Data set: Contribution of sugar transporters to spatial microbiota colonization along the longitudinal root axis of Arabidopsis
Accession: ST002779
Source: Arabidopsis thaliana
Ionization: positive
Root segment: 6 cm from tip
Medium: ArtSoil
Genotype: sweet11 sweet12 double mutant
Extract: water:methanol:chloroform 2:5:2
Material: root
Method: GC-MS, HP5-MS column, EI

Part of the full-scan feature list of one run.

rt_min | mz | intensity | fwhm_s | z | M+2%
25.84 | 400.9 | 1.8e3 | 4 | 1 | -
25.84 | 370.1 | 1.4e3 | 4 | - | -
25.84 | 339.0 | 1.1e3 | 3 | - | -
25.84 | 295.1 | 6.0e3 | 4 | - | -
25.84 | 431.1 | 2.9e3 | 4 | 1 | -
25.84 | 297.1 | 1.9e3 | 6 | - | -
25.84 | 145.0 | 1.3e3 | 16 | - | -
25.84 | 416.0 | 1.0e3 | 5 | - | -
25.84 | 371.0 | 9.6e2 | 4 | - | -
25.85 | 505.1 | 1.4e3 | 3 | 1 | 24
25.85 | 279.0 | 1.3e3 | 4 | - | -
25.85 | 156.9 | 9.7e2 | 10 | - | -
25.85 | 369.1 | 3.4e3 | 4 | - | -
25.85 | 223.0 | 3.0e3 | 4 | - | -
25.85 | 358.0 | 1.2e3 | 4 | - | -
25.86 | 415.0 | 1.9e3 | 5 | - | -
25.87 | 134.0 | 1.8e3 | 16 | - | -
25.91 | 158.1 | 9.2e2 | 3 | - | -
25.92 | 157.8 | 1.0e3 | 5 | - | -
25.93 | 316.2 | 5.3e3 | 3 | - | -
25.93 | 178.0 | 1.1e3 | 2 | - | -
25.94 | 175.1 | 3.4e3 | 5 | - | -
25.98 | 206.0 | 1.4e3 | 1 | - | -
26.00 | 157.7 | 8.9e2 | 4 | - | -
26.04 | 165.8 | 1.2e3 | 3 | - | -
26.08 | 158.0 | 9.7e2 | 10 | - | -
26.09 | 238.9 | 1.0e3 | 10 | - | -
26.11 | 155.9 | 1.3e3 | 2 | - | -
26.18 | 67.0 | 1.8e3 | 15 | - | -
26.19 | 85.1 | 1.2e3 | 3 | - | -
26.20 | 206.0 | 1.2e3 | 3 | - | -
26.23 | 87.0 | 1.6e3 | 36 | - | -
26.26 | 155.0 | 9.8e2 | 3 | - | -
26.31 | 141.9 | 8.8e2 | 2 | - | -
26.32 | 119.8 | 9.1e2 | 1 | - | -
26.35 | 156.7 | 9.2e2 | 2 | - | -
26.40 | 82.0 | 8.9e2 | 2 | - | -
26.42 | 397.3 | 1.7e3 | 30 | 1 | -
26.46 | 157.9 | 1.3e3 | 10 | - | -
26.46 | 146.0 | 1.3e3 | 1 | - | -
26.49 | 344.0 | 9.0e2 | 5 | - | -
26.53 | 162.9 | 2.3e3 | 131 | - | -
26.56 | 219.0 | 1.8e3 | 6 | - | -
26.57 | 156.9 | 1.1e3 | 11 | - | -
26.57 | 576.4 | 9.2e2 | 3 | - | -
26.58 | 206.0 | 1.5e3 | 1 | - | -
26.59 | 194.0 | 1.1e3 | 4 | - | -
26.62 | 156.9 | 1.1e3 | 11 | - | -
26.64 | 206.0 | 1.7e3 | 2 | - | -
26.68 | 194.0 | 1.0e3 | 2 | - | -
26.69 | 183.1 | 2.4e3 | 3 | - | -
26.69 | 383.2 | 9.7e2 | 3 | 1 | -
26.70 | 257.0 | 1.1e3 | 3 | - | -
26.70 | 206.1 | 1.5e3 | 2 | - | -
26.71 | 133.9 | 1.8e3 | 46 | - | -
26.71 | 406.0 | 1.1e3 | 8 | - | -
26.73 | 280.0 | 9.0e2 | 4 | - | -
26.81 | 280.0 | 1.0e3 | 3 | - | -
26.82 | 206.0 | 1.7e3 | 2 | - | -
26.87 | 280.0 | 9.5e2 | 2 | - | -
